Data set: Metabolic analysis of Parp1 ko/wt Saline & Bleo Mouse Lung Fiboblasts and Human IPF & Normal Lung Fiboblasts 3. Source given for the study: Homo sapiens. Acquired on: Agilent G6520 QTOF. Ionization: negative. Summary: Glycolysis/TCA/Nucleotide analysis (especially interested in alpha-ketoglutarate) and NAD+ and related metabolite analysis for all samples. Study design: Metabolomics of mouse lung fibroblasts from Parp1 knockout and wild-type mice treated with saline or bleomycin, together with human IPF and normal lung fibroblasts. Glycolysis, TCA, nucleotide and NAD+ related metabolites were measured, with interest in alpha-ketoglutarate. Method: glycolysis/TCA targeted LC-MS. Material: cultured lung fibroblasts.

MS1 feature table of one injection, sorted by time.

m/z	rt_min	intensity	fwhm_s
391.917	10.95	1.6e3	36
966.297	10.95	1.1e3	24
720.152	10.95	8.8e2	9
338.938	10.95	8.5e2	24
546.279	10.97	1.9e3	15
223.017	10.97	1.1e3	8
298.994	10.97	9.6e2	12
884.346	10.97	9.1e2	12
270.978	10.97	8.4e2	7
915.545	10.97	8.3e2	13
884.001	11.00	1.3e3	29
626.222	11.00	9.7e2	15
1088.215	11.00	8.9e2	9
314.895	11.00	7.9e2	17
241.216	11.00	7.7e2	16
465.101	11.02	8.5e2	28
602.223	11.04	1.5e3	12
742.450	11.04	9.3e2	6
1031.001	11.04	8.9e2	14
256.237	11.04	8.8e2	9
851.377	11.05	9.0e2	19
1034.241	11.05	8.6e2	26
856.978	11.07	2.0e3	79
1092.192	11.07	7.7e2	25
1062.026	11.09	9.0e2	17
1024.258	11.09	8.7e2	26
880.356	11.10	1.1e3	27
881.455	11.10	9.4e2	9
183.961	11.10	7.9e2	17
793.430	11.12	1.8e3	36
164.037	11.12	1.5e3	20
581.957	11.12	1.0e3	59
858.980	11.12	7.9e2	56
268.081	11.12	7.5e2	8
274.791	11.14	1.6e3	44
705.481	11.14	8.2e2	17
709.478	11.14	7.5e2	25
197.807	11.15	1.7e3	36
997.279	11.15	1.1e3	21
450.663	11.15	1.0e3	28
879.356	11.15	8.1e2	8
967.304	11.17	9.2e2	24
214.834	11.17	8.9e2	16
520.266	11.17	8.8e2	13
268.946	11.17	8.4e2	22
96.921	11.19	2.4e3	54
969.296	11.19	1.6e3	32
332.749	11.19	1.3e3	29
706.481	11.19	9.5e2	25
707.482	11.19	9.0e2	40
679.500	11.20	1.8e3	30
298.992	11.20	1.2e3	6
1058.226	11.20	1.1e3	28
651.520	11.20	1.1e3	24
1056.234	11.20	9.2e2	13
1115.185	11.20	7.5e2	7
1029.249	11.22	1.3e3	29
390.708	11.22	1.2e3	47
1007.986	11.22	1.1e3	97
648.522	11.24	2.2e3	31
737.459	11.24	2.0e3	30
508.621	11.24	1.4e3	37
827.393	11.24	9.7e2	29
616.549	11.25	3.5e3	39
154.880	11.25	3.5e3	50
498.636	11.25	3.3e3	45
682.498	11.25	1.6e3	36
763.442	11.25	1.2e3	29
939.319	11.25	8.7e2	25
181.027	11.25	8.5e2	8
681.500	11.25	7.8e2	20
249.034	11.27	1.2e3	9
1024.256	11.27	1.2e3	18
1117.196	11.27	9.2e2	23
857.974	11.29	3.2e3	70
388.710	11.29	3.0e3	45
1005.968	11.29	2.4e3	83
942.311	11.29	1.1e3	35
270.967	11.29	9.1e2	8
1085.204	11.29	8.5e2	12
187.043	11.30	3.4e3	8
959.974	11.30	3.2e3	79
300.038	11.30	2.1e3	19
856.371	11.30	1.9e3	31
650.521	11.30	1.8e3	30
824.398	11.30	1.8e3	36
195.810	11.30	1.6e3	27
130.050	11.30	1.3e3	15
1090.201	11.30	1.1e3	29
757.979	11.30	9.9e2	19
1089.216	11.30	9.6e2	18
626.535	11.30	9.4e2	32
708.478	11.30	8.5e2	22
199.804	11.30	8.1e2	39
383.113	11.32	3.1e3	17
566.579	11.32	2.3e3	41
293.032	11.32	1.9e3	10
614.552	11.32	1.1e3	30
589.566	11.32	1.1e3	33
258.991	11.32	1.0e3	11
916.328	11.32	8.7e2	32
448.666	11.34	3.0e3	44
556.594	11.34	2.8e3	38
852.377	11.34	2.7e3	32
674.508	11.34	2.1e3	39
298.990	11.34	2.1e3	15
882.357	11.34	1.9e3	32
619.545	11.34	1.8e3	27
825.395	11.34	1.7e3	31
590.564	11.34	1.4e3	27
160.060	11.34	1.2e3	12
144.868	11.34	1.0e3	12
802.407	11.34	1.0e3	33
146.866	11.34	8.4e2	22
788.429	11.34	8.2e2	45
848.383	11.34	8.2e2	26
382.719	11.35	2.5e3	49
910.336	11.35	2.5e3	27
276.061	11.35	1.8e3	8
647.525	11.35	1.8e3	31
624.537	11.35	1.7e3	35
256.995	11.35	1.6e3	9
999.278	11.35	1.2e3	17
973.287	11.35	1.1e3	16
1084.212	11.35	1.1e3	28
651.517	11.35	1.0e3	14
1027.254	11.35	1.0e3	31
568.578	11.35	8.6e2	28
1115.198	11.35	8.0e2	13
278.057	11.35	7.8e2	9
1034.993	11.35	7.5e2	48
738.458	11.37	2.8e3	32
1030.247	11.37	2.7e3	31
649.522	11.37	2.3e3	32
766.443	11.37	1.8e3	28
823.398	11.37	1.8e3	30
648.529	11.37	1.8e3	9
850.381	11.37	1.7e3	32
966.300	11.37	1.6e3	29
1144.172	11.37	1.5e3	19
999.266	11.37	1.5e3	15
910.031	11.37	1.2e3	15
1056.222	11.37	1.1e3	7
1034.238	11.37	1.0e3	23
1059.223	11.37	9.8e2	29
222.012	11.37	8.0e2	11
943.309	11.37	8.0e2	18
206.939	11.37	7.8e2	10
1036.235	11.37	7.5e2	20
734.464	11.39	3.2e3	30
680.499	11.39	3.1e3	41
970.292	11.39	3.1e3	31
1028.252	11.39	2.8e3	33
968.297	11.39	2.8e3	31
764.442	11.39	2.1e3	25
765.439	11.39	2.1e3	30
146.080	11.39	1.9e3	11
1148.168	11.39	1.4e3	28
646.527	11.39	1.3e3	27
997.266	11.39	1.2e3	42
941.313	11.39	1.2e3	29
787.468	11.39	1.1e3	16
675.510	11.39	1.1e3	21
1024.030	11.39	9.2e2	13
88.040	11.39	8.5e2	8
382.806	11.39	8.5e2	9
1142.170	11.39	8.4e2	19
592.562	11.39	8.2e2	17
1002.264	11.39	7.8e2	19
332.747	11.39	7.6e2	5
790.426	11.40	2.8e3	42
254.079	11.40	2.7e3	9
912.335	11.40	2.7e3	29
800.411	11.40	2.5e3	39
1026.256	11.40	2.3e3	32
1086.211	11.40	1.7e3	30
826.394	11.40	1.7e3	30
881.356	11.40	1.7e3	27
911.334	11.40	1.6e3	26
974.286	11.40	1.4e3	34
732.466	11.40	1.4e3	32
320.858	11.40	1.4e3	6
998.273	11.40	1.3e3	24
204.941	11.40	1.3e3	15
286.941	11.40	1.2e3	9
908.338	11.40	1.2e3	36
380.812	11.40	1.1e3	7
591.566	11.40	1.0e3	7
681.492	11.40	9.8e2	8
262.901	11.40	8.9e2	8
652.516	11.40	8.8e2	6
228.985	11.40	8.4e2	7
1118.184	11.40	8.0e2	25
129.027	11.42	2.1e3	9
793.441	11.42	1.6e3	4
160.998	11.42	1.3e3	14
174.016	11.42	1.3e3	11
1089.205	11.42	1.0e3	8
324.848	11.42	9.8e2	9
1116.185	11.42	9.4e2	31
316.953	11.42	9.2e2	7
290.847	11.44	1.9e3	16
1012.029	11.44	1.5e3	19
322.855	11.44	1.3e3	12
1001.274	11.44	9.5e2	4
137.035	11.45	1.8e3	8
320.863	11.45	1.3e3	5
294.841	11.45	1.3e3	10
350.802	11.45	1.2e3	8
344.899	11.45	1.2e3	9
346.898	11.45	1.1e3	11
468.718	11.45	9.2e2	6
490.762	11.45	9.0e2	8
572.763	11.45	8.7e2	9
248.839	11.45	8.0e2	10
426.904	11.45	7.5e2	10
292.845	11.47	2.7e3	14
368.945	11.47	1.7e3	11
374.847	11.47	1.3e3	16
250.833	11.47	1.1e3	12
372.851	11.47	1.0e3	16
630.721	11.47	8.5e2	5
370.945	11.47	8.5e2	11
516.807	11.47	8.4e2	10
606.682	11.47	8.3e2	7
432.804	11.47	7.9e2	8
272.877	11.47	7.6e2	7
392.989	11.49	1.6e3	22
310.989	11.49	1.5e3	12
318.885	11.49	1.3e3	20
594.813	11.49	1.1e3	4
454.852	11.49	1.1e3	18
474.992	11.49	1.0e3	30
450.951	11.49	8.7e2	8
550.720	11.49	8.4e2	5
314.891	11.50	3.0e3	19
396.894	11.50	2.3e3	23
398.892	11.50	2.2e3	26
258.930	11.50	1.9e3	37
234.885	11.50	1.4e3	19
514.811	11.50	1.1e3	12
342.929	11.50	9.2e2	37
187.991	11.50	9.1e2	13
274.877	11.50	8.6e2	7
712.726	11.50	7.9e2	5
316.889	11.52	3.1e3	22
240.048	11.52	2.1e3	6
620.852	11.52	1.7e3	14
301.096	11.52	1.7e3	6
215.050	11.52	1.6e3	7
538.853	11.52	1.5e3	12
680.797	11.52	1.3e3	13
536.854	11.52	1.2e3	17
456.851	11.52	1.2e3	9
451.085	11.52	1.0e3	4
298.920	11.52	9.5e2	6
622.842	11.52	9.5e2	7
241.214	11.52	8.0e2	8
796.728	11.52	7.9e2	7
400.888	11.52	7.7e2	8
321.131	11.52	7.4e2	7
185.993	11.54	2.4e3	15
478.896	11.54	2.1e3	28
480.896	11.54	1.9e3	10
678.807	11.54	1.4e3	9
984.006	11.54	1.2e3	8
1176.235	11.54	1.1e3	137
232.889	11.54	1.1e3	29
256.933	11.55	2.6e3	41
676.814	11.55	9.6e2	14
868.820	11.55	9.2e2	9
234.996	11.55	8.5e2	11
786.825	11.55	8.3e2	8
658.760	11.55	7.7e2	7
646.890	11.55	7.7e2	10
152.995	11.57	3.4e3	16
253.030	11.57	2.6e3	20
210.038	11.57	2.6e3	16
300.104	11.57	1.9e3	12
1058.045	11.57	9.5e2	6
1057.807	11.57	9.4e2	7
758.807	11.57	9.2e2	5
704.838	11.57	9.1e2	19
562.897	11.59	2.3e3	14
560.899	11.59	2.1e3	29
618.854	11.59	1.3e3	15
700.857	11.59	1.3e3	24
378.930	11.59	1.2e3	12
782.851	11.59	1.1e3	11
890.859	11.59	1.1e3	5
174.930	11.59	9.9e2	26
562.814	11.59	7.6e2	13
499.037	11.60	2.9e3	16
724.897	11.60	1.9e3	39
224.024	11.60	1.6e3	9
784.850	11.60	1.6e3	37
808.874	11.60	1.5e3	11
663.041	11.60	1.3e3	14
667.938	11.60	8.3e2	5
422.937	11.62	3.5e3	45
581.036	11.62	1.6e3	7
807.977	11.62	1.4e3	9
296.929	11.62	1.0e3	10
157.122	11.64	1.7e3	188
468.942	11.64	1.6e3	9
888.881	11.64	1.1e3	24
786.839	11.64	9.9e2	10
145.062	11.64	8.9e2	6
1006.789	11.64	7.5e2	8
586.944	11.65	2.7e3	50
200.972	11.65	1.5e3	41
247.041	11.65	1.2e3	9
253.216	11.65	8.3e2	90
117.070	11.65	7.6e2	78
424.932	11.65	7.6e2	32
644.897	11.67	1.9e3	15
445.985	11.67	1.4e3	15
866.837	11.67	1.4e3	14
726.891	11.69	2.2e3	22
832.923	11.69	1.7e3	9
553.038	11.69	1.1e3	10
912.896	11.69	1.1e3	10
246.986	11.69	7.7e2	9
774.943	11.70	1.4e3	12
936.942	11.70	1.2e3	7
171.094	11.70	9.2e2	12
404.973	11.70	9.2e2	10
538.853	11.70	8.9e2	7
950.832	11.70	8.4e2	20
672.931	11.70	7.9e2	10
748.938	11.72	2.8e3	47
157.011	11.72	1.1e3	22
864.837	11.72	9.8e2	15
564.894	11.72	8.5e2	7
642.896	11.74	1.9e3	24
798.016	11.74	1.1e3	7
307.117	11.74	1.1e3	8
117.975	11.74	1.0e3	52
890.885	11.75	1.4e3	29
480.916	11.75	1.2e3	10
460.933	11.75	1.1e3	85
667.946	11.75	9.1e2	10
704.855	11.75	8.6e2	21
984.926	11.75	8.2e2	10
380.924	11.75	7.7e2	21
445.986	11.77	1.8e3	30
553.032	11.77	1.0e3	9
1054.876	11.77	9.5e2	45
208.072	11.77	8.9e2	29
257.044	11.77	8.6e2	13
892.856	11.77	8.2e2	13
462.927	11.77	7.8e2	12
349.030	11.77	7.6e2	12
750.924	11.79	2.1e3	50
398.899	11.79	1.2e3	10
972.871	11.79	1.1e3	19
444.899	11.79	9.9e2	52
291.009	11.79	9.5e2	6
810.872	11.79	8.8e2	37
648.896	11.79	8.1e2	10
504.942	11.80	3.0e3	33
854.967	11.80	2.2e3	13
363.984	11.80	2.0e3	51
830.931	11.80	1.8e3	53
808.888	11.80	1.8e3	33
914.911	11.80	1.5e3	30
994.922	11.80	1.3e3	34
902.976	11.80	1.2e3	11
948.843	11.80	1.0e3	8
798.930	11.80	9.4e2	14
247.036	11.80	9.2e2	31
145.060	11.80	8.3e2	39
667.925	11.80	8.2e2	11
728.871	11.80	7.5e2	12
552.033	11.82	3.4e3	62
881.006	11.82	2.2e3	36
253.029	11.82	1.3e3	10
281.247	11.82	1.3e3	31
728.886	11.82	9.7e2	35
881.018	11.84	2.3e3	32
706.991	11.84	2.0e3	41
642.898	11.84	1.6e3	22
635.031	11.84	9.4e2	23
298.923	11.84	8.8e2	48
1006.816	11.84	7.7e2	9
772.979	11.85	3.5e3	51
936.948	11.85	1.5e3	12
754.936	11.85	1.1e3	9
1007.972	11.85	9.0e2	4
864.853	11.85	7.6e2	21
668.938	11.87	2.7e3	52
692.984	11.87	2.3e3	5
878.999	11.89	1.9e3	16
307.114	11.89	1.3e3	10
1042.960	11.89	1.2e3	8
960.970	11.90	2.1e3	47
281.981	11.90	1.0e3	37
1030.849	11.90	1.0e3	20
227.202	11.90	9.0e2	63
610.983	11.92	3.1e3	53
